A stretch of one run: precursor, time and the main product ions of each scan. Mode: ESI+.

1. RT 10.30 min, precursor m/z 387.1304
strong (>30%): 165.0540
medium (5-30%): 135.0440 151.0781 149.0192 157.0671 166.0558 201.0551 175.0748 171.0521 217.0905 339.1195 369.1341
weak (<5%): 321.1251 205.0920

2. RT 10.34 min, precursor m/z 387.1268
strong (>30%): 165.0542
medium (5-30%): 135.0428 151.0753 166.0578 201.0571 157.0653 339.1173 217.0880 205.0923 149.0283 309.1069 333.1414 339.1588 218.0852

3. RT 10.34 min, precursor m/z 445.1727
strong (>30%): 181.0844 195.0671
medium (5-30%): 166.0650 182.0907 196.0725 415.1805 219.1020 188.0822 247.0957
weak (<5%): 427.1689 394.1428 259.0947 249.1101 209.0728

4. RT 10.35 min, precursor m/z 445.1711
strong (>30%): 181.0850 195.0643
medium (5-30%): 219.1008 182.0885 247.0966 166.0600 196.0611 188.0847 415.1837
weak (<5%): 249.1042 384.1578 220.1190 167.0674 368.1407

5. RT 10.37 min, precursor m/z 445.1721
strong (>30%): 181.0860 195.0649
medium (5-30%): 219.1002 247.0969 182.0891 415.1764 249.1121 196.0685 188.0813
weak (<5%): 166.0604 204.0772 209.0815 239.0966 250.1184

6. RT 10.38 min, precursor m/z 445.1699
strong (>30%): 181.0866 195.0647
medium (5-30%): 219.1033 247.0984 182.0883 415.1761 249.1131
weak (<5%): 188.0839 196.0681 384.1596 204.0744 166.0643 248.0963 220.1030

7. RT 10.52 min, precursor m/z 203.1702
strong (>30%): 119.0871 105.0716 147.1175 95.0872 109.1028 91.0561 93.0721 133.1017 81.0709 79.0538
medium (5-30%): 121.1020 107.0873 145.1012 67.0548

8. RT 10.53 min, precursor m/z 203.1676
strong (>30%): 119.0867 105.0711 147.1162 91.0551 95.0859 81.0702 109.1014 67.0542
medium (5-30%): 107.0857 133.1022 93.0721 131.0848 123.1154 145.1000

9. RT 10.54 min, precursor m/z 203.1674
strong (>30%): 119.0853 105.0704 91.0551 95.0869 147.1171 81.0703 109.1008 133.1031 93.0721
medium (5-30%): 67.0549 145.1002 121.1028 107.0858 79.0525

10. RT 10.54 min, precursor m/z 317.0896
strong (>30%): 197.0451
medium (5-30%): 182.0210 198.0477 147.0445
weak (<5%): 164.0115 136.0147

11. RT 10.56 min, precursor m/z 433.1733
strong (>30%): 219.1005 231.1002 167.0720
medium (5-30%): 181.0854 205.0837 204.0772 344.1292 220.1045 249.1140 217.0877 366.1423 279.1218 173.0608 188.0870

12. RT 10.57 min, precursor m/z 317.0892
strong (>30%): 197.0450
medium (5-30%): 182.0226 198.0486 147.0427
weak (<5%): 136.0170 164.0137

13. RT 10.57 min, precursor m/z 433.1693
strong (>30%): 219.1020
medium (5-30%): 181.0865 205.0867 167.0704 231.1050 344.1253 217.0860 204.0804 249.1147 220.1039 173.0564 279.1191 397.1577 261.1125

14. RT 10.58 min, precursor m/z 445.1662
strong (>30%): 181.0858
medium (5-30%): 195.0641 219.1020 415.1751 247.0963 182.0915 188.0832
weak (<5%): 249.1140 196.0707 416.2051 248.0970 220.1079 204.0778

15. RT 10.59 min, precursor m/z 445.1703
strong (>30%): 181.0863
medium (5-30%): 195.0662 219.1026 247.0988 415.1756 182.0899 249.1153 188.0834
weak (<5%): 196.0701 220.1077 416.1833 248.1029 189.1048 384.1561

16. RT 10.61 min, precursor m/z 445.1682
strong (>30%): 181.0866 195.0656
medium (5-30%): 219.1015 247.0959 415.1753 182.0919 249.1153 188.0858
weak (<5%): 220.1071 416.1771 189.0925 204.0794

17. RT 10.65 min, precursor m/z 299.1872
strong (>30%): 143.0852
medium (5-30%): 128.0603 144.0890 169.0597 131.0822 129.0663 142.0744 187.0786 145.1006 69.0680 170.0686 141.0659 157.0653 109.0714

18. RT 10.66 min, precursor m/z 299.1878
strong (>30%): 143.0860 128.0618
medium (5-30%): 145.1020 144.0878 129.0682 187.0746 155.0649 141.0664 173.0953 131.0864 169.0630 171.0794 117.0676
weak (<5%): 142.0782

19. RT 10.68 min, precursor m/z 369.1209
strong (>30%): 135.0446 149.0260 151.0751
medium (5-30%): 339.1207 136.0443 165.0538 150.0282 166.0643 173.0633 333.1363 189.0925 318.0890
weak (<5%): 340.1298 107.0486

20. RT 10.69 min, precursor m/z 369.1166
strong (>30%): 135.0453 149.0237 151.0770
medium (5-30%): 165.0547 339.1251 136.0470
weak (<5%): 219.0986 152.0803 201.0538 189.0920 351.1200 150.0300 166.0583 217.0906

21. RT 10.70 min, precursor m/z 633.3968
strong (>30%): 299.2020
medium (5-30%): 317.2143 187.0788 300.2037 188.0766 318.2232 143.0856
weak (<5%): 301.2077 299.3042 149.1377 175.0842

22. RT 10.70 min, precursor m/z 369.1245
strong (>30%): 135.0454 151.0757 149.0240
medium (5-30%): 165.0546 339.1166 136.0521 333.1099 150.0267
weak (<5%): 340.1259 189.0872 203.1055 334.1224 219.1015 152.0762

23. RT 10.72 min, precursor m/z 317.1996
strong (>30%): 143.0852
medium (5-30%): 187.0755 197.0442 145.0970 169.0641 144.0883 189.0876 128.0633 157.1019 188.0782 129.0679 173.0960
weak (<5%): 171.0817 175.0735

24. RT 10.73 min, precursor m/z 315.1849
strong (>30%): 143.0853
medium (5-30%): 187.0767 145.0980 197.0501 128.0602 129.0677 131.0856 173.0917 169.0612 189.0921 157.1039 171.1211 155.0860 169.0975

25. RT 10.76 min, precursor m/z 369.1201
strong (>30%): 135.0439
medium (5-30%): 149.0206 151.0748 165.0576 339.1237 136.0509 189.0902
weak (<5%): 340.1357 152.0791 190.0833 150.0262 219.1070 191.1018 161.1091

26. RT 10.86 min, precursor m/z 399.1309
strong (>30%): 149.0243 181.0871
medium (5-30%): 150.0260 166.0672 381.1378 363.1212 201.0569 332.1180 135.0419 182.0890 338.1385 121.0255 368.1272 326.1306

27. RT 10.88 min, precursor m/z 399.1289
strong (>30%): 149.0230 181.0876
medium (5-30%): 135.0462 166.0633 182.0866 332.1094 150.0275 363.1175 165.0548 151.0497 163.0403 369.1328
weak (<5%): 381.2403 175.0312

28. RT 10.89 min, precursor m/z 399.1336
strong (>30%): 149.0243 181.0865 135.0441
medium (5-30%): 166.0612 165.0545 150.0275 136.0476 163.0383 363.1212 369.1476 364.1387 182.0907 195.0709 381.1219

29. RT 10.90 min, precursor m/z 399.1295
strong (>30%): 149.0244 181.0868 135.0430
medium (5-30%): 166.0613 195.0644 182.0890 369.1290 165.0552 150.0264 136.0471 363.1342 399.1347
weak (<5%): 338.1211 203.0660

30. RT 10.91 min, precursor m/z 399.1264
strong (>30%): 135.0433 149.0238 181.0871
medium (5-30%): 195.0648 369.1336 136.0482 166.0613 182.0869 219.1002 150.0281 348.0942 370.1372
weak (<5%): 287.0840 332.1558

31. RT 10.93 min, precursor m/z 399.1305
strong (>30%): 135.0445 149.0235
medium (5-30%): 181.0865 195.0644 369.1328 136.0478 166.0622
weak (<5%): 249.1183 370.1318 150.0261 182.0925 173.0595 201.0505

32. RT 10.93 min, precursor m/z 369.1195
strong (>30%): 135.0443
medium (5-30%): 151.0757 165.0542 339.1213 149.0249 136.0471
weak (<5%): 219.1012 189.0916 152.0806

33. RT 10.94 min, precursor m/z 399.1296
strong (>30%): 135.0444
medium (5-30%): 195.0640 181.0871 149.0230 136.0482 369.1310
weak (<5%): 219.1029 249.1077 201.0536 166.0653 182.0892 370.1434 370.1750 150.0258

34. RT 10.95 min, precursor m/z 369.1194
strong (>30%): 135.0444
medium (5-30%): 165.0539 151.0759 136.0462 339.1227
weak (<5%): 219.1011 149.0235 217.0940

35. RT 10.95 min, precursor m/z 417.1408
strong (>30%): 195.0660
medium (5-30%): 135.0442 247.0955 181.0860 196.0688 201.0557 149.0223 351.1161 187.0744 338.1162 328.1078 399.1493 369.1391 173.0591

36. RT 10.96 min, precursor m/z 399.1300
strong (>30%): 135.0442
medium (5-30%): 195.0652 181.0869 136.0480 369.1334 149.0258
weak (<5%): 201.0536 219.1040 249.1150 370.1333

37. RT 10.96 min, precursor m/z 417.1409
strong (>30%): 195.0645 135.0449 247.0993
medium (5-30%): 201.0511 181.0872 149.0249 235.0937 196.0686 399.1559 369.1380 167.0730 350.1083 219.0905 338.1317

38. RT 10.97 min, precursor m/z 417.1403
strong (>30%): 195.0649 181.0862
medium (5-30%): 247.0943 135.0445 201.0566 399.1465 196.0654 149.0213 338.1115 166.0624 369.1396 351.1244 235.0945 219.0993

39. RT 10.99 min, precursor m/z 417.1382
strong (>30%): 195.0661 135.0429 181.0881
medium (5-30%): 149.0222 247.1033 399.1499 201.0528 157.0646 166.0604 196.0698 350.1158 173.0556 369.1350 338.1132

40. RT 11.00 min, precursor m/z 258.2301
strong (>30%): 123.1170 149.1320 135.1168 205.1959 109.1020
medium (5-30%): 95.0868 107.0839 150.1353 121.1054 81.0687 124.1201 97.1027 206.1978 93.0673

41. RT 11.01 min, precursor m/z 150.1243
strong (>30%): 91.0545 79.0543 93.0699 77.0393 81.0687 107.0851
medium (5-30%): 105.0703 65.0374 95.0852 69.0700 67.0527 80.0590 92.0599 94.0736

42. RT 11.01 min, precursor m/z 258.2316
strong (>30%): 123.1171 149.1326 135.1179 205.1977
medium (5-30%): 109.1000 95.0851 124.1230 81.0692 150.1388 206.1961 136.1227 110.1038 107.0857
weak (<5%): 69.0689

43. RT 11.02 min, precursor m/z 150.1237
strong (>30%): 93.0699 91.0539 77.0390 79.0545 107.0850 81.0701
medium (5-30%): 105.0687 95.0852 67.0560 69.0689 92.0574 94.0739 80.0583 65.0386

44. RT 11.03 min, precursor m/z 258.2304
strong (>30%): 149.1328 123.1173 135.1177 205.1961
medium (5-30%): 109.1016 95.0860 150.1330 81.0694 206.1994 93.0707 107.0831 97.1024 124.1250 163.1469

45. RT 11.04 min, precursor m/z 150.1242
strong (>30%): 93.0696 91.0550 79.0551 77.0387 81.0696 107.0858
medium (5-30%): 105.0686 95.0871 94.0744 67.0551 121.1043 69.0708 92.0588 119.0891

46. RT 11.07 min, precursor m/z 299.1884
strong (>30%): 143.0871
medium (5-30%): 128.0620 144.0908 131.0831 169.0704 145.1027 173.0924 187.0730 117.0712 171.0801 129.0691 187.1082
weak (<5%): 141.0684 157.1132

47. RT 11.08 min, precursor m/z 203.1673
strong (>30%): 81.0696 123.1169 93.0704 95.0860 107.0854 135.1173 149.1329 79.0536 109.1015 105.0693
medium (5-30%): 121.1010 67.0544 91.0551 119.0848

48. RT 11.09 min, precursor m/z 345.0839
strong (>30%): 330.0728 312.0634 284.0702
medium (5-30%): 313.0650 331.0764 315.0453 332.0773 285.0735
weak (<5%): 329.0641 286.0724 301.0721

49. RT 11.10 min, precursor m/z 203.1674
strong (>30%): 95.0862 81.0698 123.1165 93.0702 107.0852 105.0693 119.0857 109.1017 135.1177
medium (5-30%): 67.0543 91.0549 149.1327 147.1150 121.1008

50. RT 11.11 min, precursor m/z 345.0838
strong (>30%): 330.0737 312.0630 284.0685
medium (5-30%): 331.0784 313.0673 285.0697
weak (<5%): 315.0485 329.0718 314.0690 332.0922

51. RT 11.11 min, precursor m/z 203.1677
strong (>30%): 95.0858 81.0699 105.0698 123.1172 119.0870 93.0713 109.1012 107.0846 67.0549 147.1169 135.1161 79.0536
medium (5-30%): 91.0546 149.1319

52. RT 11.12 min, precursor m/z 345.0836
strong (>30%): 330.0735 312.0638 284.0688
medium (5-30%): 331.0763 313.0668 285.0720
weak (<5%): 329.0654 314.0701 315.0479 332.0799

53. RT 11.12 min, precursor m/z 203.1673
strong (>30%): 95.0861 105.0702 81.0696 119.0855 109.1014 147.1174 123.1174 107.0856
medium (5-30%): 93.0701 91.0545 67.0538 133.1001 121.0998 79.0544

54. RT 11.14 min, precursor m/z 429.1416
strong (>30%): 165.0568
medium (5-30%): 181.0822 399.1438 195.0695 219.0963 247.1063 409.2802 166.0651 188.0780 369.1287
weak (<5%): 171.1191 182.0924 203.0724 249.1105

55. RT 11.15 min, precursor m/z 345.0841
strong (>30%): 330.0735 312.0631 284.0682
medium (5-30%): 331.0756 313.0680 285.0721
weak (<5%): 329.0670 315.0483 332.0785

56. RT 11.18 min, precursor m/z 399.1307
strong (>30%): 135.0444
medium (5-30%): 195.0661 369.1346 181.0872 136.0473
weak (<5%): 149.0248 249.1145 219.0991 201.0549

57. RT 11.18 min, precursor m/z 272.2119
strong (>30%): 119.0863 203.1788 109.1014 123.1176 95.0861 147.1170
medium (5-30%): 81.0701 120.0954 133.1017 105.0702 204.1847 96.0892 91.0516 110.1047

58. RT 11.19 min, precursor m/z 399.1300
strong (>30%): 135.0446
medium (5-30%): 195.0659 181.0855 136.0474 369.1327
weak (<5%): 149.0223 219.0990 201.0523 249.1138 370.1391 196.0668

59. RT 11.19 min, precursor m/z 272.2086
strong (>30%): 119.0847 203.1803 109.0998 123.1157
medium (5-30%): 95.0858 147.1178 161.1345 133.1022 105.0703 120.0878 204.1810 81.0688 93.0682 175.1545

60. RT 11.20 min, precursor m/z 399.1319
strong (>30%): 135.0440
medium (5-30%): 195.0652 181.0862 369.1329 136.0473
weak (<5%): 149.0236 249.1126 370.1404 219.1033 201.0563

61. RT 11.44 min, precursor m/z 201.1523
strong (>30%): 105.0702 95.0863 119.0850 109.1026 145.1014 91.0552 131.0866
medium (5-30%): 67.0541 93.0704 107.0873 81.0693 159.1159 117.0695 130.0764

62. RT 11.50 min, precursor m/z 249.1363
strong (>30%): 145.1020 189.1273 173.0975 105.0700 147.1208 119.0852 171.1181 161.1319 191.1091
medium (5-30%): 143.0842 131.0852 185.1322 107.0843 213.1306

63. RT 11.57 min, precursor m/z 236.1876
strong (>30%): 107.0860 121.1009 93.0713 109.1013 95.0864 81.0700 105.0706 119.0859 67.0544 159.1160 91.0531 135.1146 123.1176 145.0984

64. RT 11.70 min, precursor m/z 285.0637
strong (>30%): 270.0534 242.0606
medium (5-30%): 192.1232 283.0485 95.0836

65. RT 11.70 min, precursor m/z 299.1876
strong (>30%): 143.0884 145.1007 129.0700 131.0861
medium (5-30%): 128.0640 157.0984 215.1051 173.0591 187.0776 69.0688 142.0759 144.0844 189.1101 201.0932

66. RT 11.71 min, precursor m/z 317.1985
strong (>30%): 143.0853 189.0897 215.1060 145.1027
medium (5-30%): 173.0915 187.0762 175.0775 69.0694 173.0594 117.0695 201.0931 131.0883 83.0856 161.0597

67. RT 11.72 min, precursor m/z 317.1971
strong (>30%): 143.0862 145.1019 189.0926 187.0732
medium (5-30%): 175.0741 173.0931 215.1101 131.0849 69.0699 201.0890 129.0710 171.1210 173.0609 157.1003

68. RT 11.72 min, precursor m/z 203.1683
strong (>30%): 105.0707 119.0861 93.0708 133.1011 147.1164 109.1018 95.0868 81.0705 123.1150
medium (5-30%): 91.0530 67.0543 107.0840 69.0709 79.0535

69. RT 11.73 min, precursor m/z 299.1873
strong (>30%): 143.0869 145.1005 131.0852 129.0686 117.0697
medium (5-30%): 173.0959 175.0748 155.0849 128.0622 142.0772 173.0594 187.0764 157.1019 69.0685

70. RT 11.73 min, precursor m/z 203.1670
strong (>30%): 105.0704 119.0855 95.0860 147.1163 133.1013 107.0860 109.1014 93.0711 81.0704
medium (5-30%): 91.0550 67.0558 135.1160 123.1177 121.1003

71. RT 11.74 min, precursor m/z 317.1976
strong (>30%): 143.0855 145.0998 189.0915 215.1049
medium (5-30%): 173.0958 201.0903 157.0988 131.0850 175.0768 69.0693 171.1174 187.0827 171.0829 83.0833

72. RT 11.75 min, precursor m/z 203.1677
strong (>30%): 105.0705 119.0849 81.0696 109.1012 95.0856 123.1181 93.0690 133.1010 147.1161 67.0541 107.0853 135.1175
medium (5-30%): 91.0550 121.1017

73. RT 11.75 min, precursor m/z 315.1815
strong (>30%): 143.0856 173.0951 189.0916 145.1012 155.0866 131.0862 215.1058 197.1350
medium (5-30%): 187.0756 173.0579 129.0680 175.0801 157.1005 159.0819

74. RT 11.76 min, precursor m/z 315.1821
strong (>30%): 173.0942 143.0862 145.1013 189.0936 155.0871 197.1359 171.1125
medium (5-30%): 171.0804 187.0776 157.1030 69.0688 131.0834 159.0801 117.0679

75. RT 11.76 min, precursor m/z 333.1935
strong (>30%): 173.0969 145.1016 189.0905 155.0840 197.1333
medium (5-30%): 143.0847 187.1118 297.1834 159.0815 131.0845 169.1036 195.1173 171.1142 183.1167

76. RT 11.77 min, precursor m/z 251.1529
strong (>30%): 147.1165 175.1120
medium (5-30%): 105.0703 157.1013 145.1007 119.0873 205.1579 148.1198 107.0855 233.1500 163.1089 173.1328 197.1377 133.1004

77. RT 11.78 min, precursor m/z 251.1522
strong (>30%): 147.1173 175.1111
medium (5-30%): 105.0699 145.1010 119.0844 157.1016 148.1193 133.1013 205.1583 233.1523 187.1485 176.1146 215.1411 163.1103

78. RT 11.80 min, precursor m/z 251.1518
strong (>30%): 147.1168 175.1125
medium (5-30%): 105.0701 119.0859 157.1022 145.1007 131.0847 233.1537 148.1214 187.1479 205.1584 133.1013 163.1115 173.1313

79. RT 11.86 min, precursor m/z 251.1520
strong (>30%): 147.1166 175.1125
medium (5-30%): 105.0703 157.1011 145.1005 205.1569 148.1207 119.0855 233.1564 187.1487 133.1012 176.1177 173.1319 191.1378

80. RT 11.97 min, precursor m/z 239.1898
strong (>30%): 107.0858 147.1168 105.0708 109.1013 119.0851 95.0851 81.0711 93.0713
medium (5-30%): 121.1015 203.1762 163.1482 135.1167 133.0999 161.1331

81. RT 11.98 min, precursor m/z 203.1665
strong (>30%): 105.0703 119.0857 95.0867 81.0679 93.0705
medium (5-30%): 91.0552 147.1150 133.0998 109.1026 123.1181 107.0852 67.0555 135.1169 121.1011

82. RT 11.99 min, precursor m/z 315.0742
strong (>30%): 300.0633
medium (5-30%): 301.0662 168.0058
weak (<5%): 171.0789 143.0858 302.0536 197.0943 157.1139 187.0688

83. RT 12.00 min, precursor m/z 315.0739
strong (>30%): 300.0631
medium (5-30%): 301.0689
weak (<5%): 168.0046

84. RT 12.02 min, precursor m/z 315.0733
strong (>30%): 300.0629
medium (5-30%): 301.0668
weak (<5%): 168.0052 302.0684

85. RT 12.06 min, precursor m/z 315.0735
strong (>30%): 300.0633
medium (5-30%): 301.0673
weak (<5%): 168.0045

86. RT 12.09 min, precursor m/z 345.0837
strong (>30%): 329.0635 330.0709
medium (5-30%): 300.0652 284.0591

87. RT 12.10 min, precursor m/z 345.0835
strong (>30%): 329.0667 330.0789
medium (5-30%): 284.0751 331.0679 69.0371

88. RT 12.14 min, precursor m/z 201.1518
strong (>30%): 145.1015 105.0702 117.0705 131.0858 91.0552 159.1150
medium (5-30%): 81.0692 95.0847 143.0846 147.1186 107.0841 133.1006 144.0946 129.0728

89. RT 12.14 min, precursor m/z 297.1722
strong (>30%): 145.0992 173.0966 131.0849 159.0799 117.0720 145.0660
medium (5-30%): 143.0834 129.0714 146.1038 91.0533 69.0731 157.1039 185.1305 215.1421

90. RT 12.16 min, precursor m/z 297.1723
strong (>30%): 145.1017 131.0852 173.0973 159.0784 143.0855 117.0684
medium (5-30%): 145.0641 129.0697 91.0552 187.1099 146.1075 95.0845 157.1018 185.1321

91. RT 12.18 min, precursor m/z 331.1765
strong (>30%): 257.1187 213.1287 275.1290
medium (5-30%): 239.1059 171.0815 215.0664 185.0934 276.1289 157.0632 258.1230 169.0985 211.1142 107.0872 299.1635

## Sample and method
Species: Eremophila biserrata
Mass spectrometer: micrOTOF-Q II
Preparation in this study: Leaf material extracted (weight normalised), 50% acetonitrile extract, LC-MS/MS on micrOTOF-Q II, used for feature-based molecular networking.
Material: leaf extract
Phylogenetic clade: h14
Setting: eremean
Project: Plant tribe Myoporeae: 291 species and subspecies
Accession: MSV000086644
